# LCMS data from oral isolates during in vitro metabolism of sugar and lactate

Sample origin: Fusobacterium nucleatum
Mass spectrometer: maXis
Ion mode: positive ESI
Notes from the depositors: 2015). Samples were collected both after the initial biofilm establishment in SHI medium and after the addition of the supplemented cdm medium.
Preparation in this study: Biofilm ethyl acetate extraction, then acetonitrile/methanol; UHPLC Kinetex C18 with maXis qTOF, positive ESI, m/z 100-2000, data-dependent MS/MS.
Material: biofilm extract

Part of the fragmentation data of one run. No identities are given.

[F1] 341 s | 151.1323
105.0604 4
110.0067 3
111.0088 4
120.0802 17
122.0592 3
132.0066 5
134.0967 16
135.1043 100
136.1058 17
151.1302 20

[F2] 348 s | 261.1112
178.0274 9
181.0139 8
186.0876 16
191.0207 8
196.0150 8
198.0571 8
201.1048 9
204.1019 9
259.1469 14
261.1081 100

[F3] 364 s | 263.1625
101.9945 46
112.9907 84
153.0563 37
162.0914 59
176.9429 37
183.1299 40
214.2180 75
247.0973 43
261.1325 74
263.1609 100

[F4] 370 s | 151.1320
120.0799 9
121.0915 4
122.0614 4
134.0965 31
135.1047 100
136.1089 19
137.0814 4
137.1117 4
149.0208 4
151.1312 22

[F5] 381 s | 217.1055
97.9900 13
128.9818 13
174.9973 11
176.9695 12
177.1095 18
181.1049 9
181.9737 12
186.1262 12
193.0029 11
217.1040 100

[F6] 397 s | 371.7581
160.9836 35
270.0403 35
270.9666 45
312.9248 37
338.9991 100
348.0016 36
351.9370 43
352.9345 37
353.1514 40
355.9620 47

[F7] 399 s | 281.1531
95.0831 85
134.9507 87
155.0844 84
161.0265 93
181.1531 96
192.9454 92
225.0892 81
234.9618 83
261.1696 100
264.2405 100

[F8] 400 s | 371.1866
139.0809 74
174.0219 82
270.9828 78
303.9875 73
322.2450 80
338.9924 87
344.2398 90
349.0068 100
350.0077 94
358.9871 82

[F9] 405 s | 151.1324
93.0737 3
106.0683 2
116.0512 2
118.0639 3
120.0823 8
134.0958 31
134.1221 2
135.1044 100
136.1078 18
151.1311 17

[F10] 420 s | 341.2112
154.9631 13
175.1158 14
183.1785 14
207.0810 14
225.0565 14
240.2319 100
241.2391 14
267.0691 13
295.9565 15
341.2068 43

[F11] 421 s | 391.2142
116.0555 87
155.9581 97
202.2155 96
248.8901 87
270.9763 87
277.8699 100
290.0224 99
329.9140 92
351.0155 94
358.0051 89

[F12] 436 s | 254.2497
100.0742 11
101.0781 12
115.0372 13
135.0825 12
138.1273 13
141.9377 13
181.0889 12
213.9182 12
243.0875 13
254.2477 100

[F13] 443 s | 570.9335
190.1223 12
258.1904 12
316.9286 100
317.9304 32
318.9283 47
319.9351 16
381.0972 13
426.3291 11
459.1624 12
570.9348 42

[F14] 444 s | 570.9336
144.0773 10
144.1370 10
316.9278 100
317.9331 24
318.9273 33
334.9371 23
336.9397 11
448.6684 10
533.1550 13
570.9261 10

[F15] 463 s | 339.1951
159.0853 13
166.9848 16
175.9094 14
280.2568 14
318.9666 14
335.1543 14
337.1102 13
337.1770 13
337.2659 28
339.1938 100

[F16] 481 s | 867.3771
432.0143 4
437.1913 11
439.1959 4
453.1664 100
454.1690 32
455.1678 20
456.1647 6
457.1672 6
478.9100 4
624.1888 5

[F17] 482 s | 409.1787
169.9686 32
183.9846 12
194.0053 29
212.0138 36
214.0122 22
254.0592 32
256.0599 29
286.9563 13
317.1493 13
409.1740 100

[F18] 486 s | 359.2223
204.8701 4
209.9979 4
265.0692 4
270.0269 4
276.8985 4
304.9702 4
339.2106 4
353.9557 4
357.2002 13
359.2195 100

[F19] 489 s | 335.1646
136.9300 8
187.1511 13
215.1453 10
275.1660 8
279.9603 8
288.1173 8
298.8792 8
299.2011 13
317.2038 10
335.1609 100

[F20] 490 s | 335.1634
132.0191 8
173.1383 13
192.9150 10
199.1447 9
214.9206 9
215.1803 8
275.2007 9
313.1184 9
317.2095 10
335.1602 100

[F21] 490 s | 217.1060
105.0908 12
128.9885 12
140.9696 12
165.0107 14
178.0805 12
194.1276 13
195.0162 12
204.0876 12
215.0840 14
217.1035 100

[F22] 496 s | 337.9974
125.0214 68
139.0369 87
140.0423 33
172.0298 20
188.1462 16
221.9493 33
240.8863 17
254.9579 16
319.2336 18
337.9930 100

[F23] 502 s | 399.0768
105.0319 18
149.0588 27
150.0708 12
160.9905 18
179.0027 43
215.0220 11
285.1254 10
358.1994 12
376.9981 12
399.0739 100

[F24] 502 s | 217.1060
105.0333 100
118.9830 10
147.9815 12
160.9909 67
161.9923 13
179.0014 69
195.0459 24
197.0117 59
215.0207 17
217.1034 27

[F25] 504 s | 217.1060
105.0328 100
147.9822 17
147.9865 13
160.9904 40
179.0001 40
180.0070 21
195.0486 33
197.0131 41
215.0214 31
217.1025 72

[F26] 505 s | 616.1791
165.0849 13
259.1699 14
337.1010 43
338.1011 16
340.1058 17
454.1103 13
557.1580 47
558.1604 35
614.1799 15
616.1735 100

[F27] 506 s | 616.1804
293.2035 15
301.1525 15
311.1214 18
337.1038 17
409.0520 15
456.6712 19
557.1654 43
558.1656 30
559.1584 20
616.1745 100

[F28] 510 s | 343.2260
105.0317 14
120.8727 12
240.2444 16
275.9591 13
299.1974 14
306.9825 15
326.3036 24
341.2069 42
341.2556 13
343.2227 100

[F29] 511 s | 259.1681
132.9446 12
141.9946 12
143.8982 13
165.8683 17
173.0939 11
207.1211 12
209.9404 14
217.0851 15
253.1183 12
259.1659 100

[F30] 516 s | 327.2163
162.0433 10
163.1498 9
258.0656 10
267.2637 9
269.0828 13
285.2825 11
286.2860 9
325.0986 11
325.2082 15
327.2136 100

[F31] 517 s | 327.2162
172.0925 6
188.9552 6
199.0667 7
204.0933 6
254.8722 6
290.9586 7
293.2273 7
308.2893 10
325.2135 12
327.2125 100

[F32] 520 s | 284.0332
121.0981 8
124.0182 17
149.1301 12
155.0002 9
209.1307 9
224.0437 30
255.2058 9
257.0218 16
282.1718 12
284.0303 100

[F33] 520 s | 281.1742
166.8976 13
170.1113 16
170.9742 15
224.0420 22
234.1266 15
249.0218 14
249.1555 13
257.0146 22
257.0914 13
281.1728 100

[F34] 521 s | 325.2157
111.0235 13
153.1327 12
157.0535 11
168.0747 14
209.9951 12
262.1418 13
266.0617 12
279.9937 12
316.9438 13
325.2128 100

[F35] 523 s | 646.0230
130.0644 8
315.9950 8
323.1943 8
325.2058 13
340.1570 8
445.8820 7
446.8743 9
629.0112 9
644.0096 100
646.0149 12

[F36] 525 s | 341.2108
105.0699 9
165.9708 12
172.1186 9
191.1418 10
244.1001 12
267.2090 10
273.1165 13
339.1914 15
339.3428 11
341.2072 100

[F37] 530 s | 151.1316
98.1011 2
108.0803 3
109.0562 2
120.0799 9
122.0958 3
134.0964 24
135.1040 100
136.1088 12
138.0876 2
151.1304 29

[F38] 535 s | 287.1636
136.9293 16
141.0239 10
143.0923 12
145.0655 17
174.0745 14
185.1310 12
228.1090 11
253.0548 12
269.2273 16
287.1627 100

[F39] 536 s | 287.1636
95.0617 7
157.1025 11
170.0738 8
171.0445 8
175.1447 7
229.1924 8
246.0816 8
246.1160 8
269.1863 12
287.1610 100

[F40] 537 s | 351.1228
160.9482 12
242.8796 11
269.1970 10
293.9398 11
307.9245 11
309.1822 12
328.1919 11
328.9963 11
330.1561 11
351.1198 100

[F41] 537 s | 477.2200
172.1159 8
308.0293 8
337.2763 8
389.2577 8
422.1602 8
439.1292 13
444.3369 8
455.1751 9
458.1948 9
477.2158 100

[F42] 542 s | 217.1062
134.9969 12
140.9577 14
143.9960 13
144.0844 14
145.9008 15
195.1216 16
198.1018 13
200.0253 15
214.1102 15
217.1022 100

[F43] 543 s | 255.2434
130.1603 51
131.1615 20
153.0637 11
156.1349 27
187.1538 18
194.0916 14
212.9354 12
231.1337 13
236.1255 12
255.2431 100

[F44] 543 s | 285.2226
105.0698 23
118.9199 21
136.9309 100
154.9421 54
187.1152 19
190.9603 18
192.9586 22
210.9636 19
246.9882 21
285.2210 31

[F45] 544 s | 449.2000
154.9427 65
212.9848 100
313.2713 100
334.9139 54
344.2213 56
399.0947 56
426.8346 69
431.1811 56
442.7316 73
446.2897 51

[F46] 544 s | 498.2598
165.9554 10
167.9799 20
187.1430 10
214.9880 16
216.9828 41
437.2049 30
438.2082 11
449.8241 11
455.2100 23
498.2552 100

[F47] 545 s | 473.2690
164.0076 15
176.9917 14
195.0039 21
234.9984 13
313.2719 43
353.2646 29
415.2246 28
433.2305 100
449.1861 16
451.7467 23

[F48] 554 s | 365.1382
196.9217 6
264.2665 10
268.1273 7
303.1000 6
317.0220 7
325.2118 12
326.2095 11
327.0970 6
347.0669 6
365.1364 100

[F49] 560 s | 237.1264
113.0273 15
129.0207 11
136.9316 20
155.0870 14
157.0574 16
175.0645 11
209.0935 12
217.0939 9
220.0963 8
237.1244 100

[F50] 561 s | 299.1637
136.9323 11
169.0333 11
211.1069 10
225.1699 11
247.2475 12
258.2810 14
259.2837 12
281.1884 11
285.1254 21
299.1624 100

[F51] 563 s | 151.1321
118.0670 4
120.0810 13
121.0837 2
122.0153 2
122.0967 4
134.0963 29
135.1039 100
136.1071 11
148.1136 3
151.1314 18

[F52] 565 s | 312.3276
135.1150 7
171.1201 8
220.1248 7
221.2157 8
223.1379 9
291.2329 10
291.7366 8
310.3070 9
310.7214 7
312.3250 100

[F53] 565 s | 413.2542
236.0584 8
271.1534 7
310.2010 9
326.2625 8
328.2147 11
374.2440 8
393.2009 8
397.1214 8
411.2850 9
413.2515 100

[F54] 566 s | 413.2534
91.0496 13
106.9042 12
183.0450 14
220.0952 12
231.0250 11
298.2068 11
310.1977 17
329.2240 13
345.2303 13
413.2496 100

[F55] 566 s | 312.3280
105.0705 9
131.0833 12
145.9466 9
146.9847 11
241.1676 10
250.1382 9
255.1647 11
281.1840 9
288.9322 10
312.3240 100

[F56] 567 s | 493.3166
155.0761 22
204.0922 25
401.2288 12
417.9267 16
421.9846 12
423.1383 12
451.2015 12
484.2824 12
490.2867 20
493.3124 100

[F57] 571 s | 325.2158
133.1007 8
136.9347 7
137.9987 8
187.0641 7
190.0429 7
286.2861 7
293.1475 7
295.8813 7
323.1992 8
325.2124 100

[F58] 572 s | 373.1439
99.0634 8
172.1161 16
189.0619 8
204.0223 8
327.9541 8
331.1261 8
340.0104 8
350.0168 8
351.1608 8
373.1406 100

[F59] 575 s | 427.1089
105.0346 20
124.0484 14
160.9910 18
163.0761 15
269.0535 16
365.1432 19
371.1703 15
386.4424 15
399.1028 18
427.1057 100

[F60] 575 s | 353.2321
119.0830 10
126.0938 11
236.1134 10
241.9935 13
294.3120 12
316.1969 11
333.6914 24
336.3277 65
337.3283 28
353.2273 100
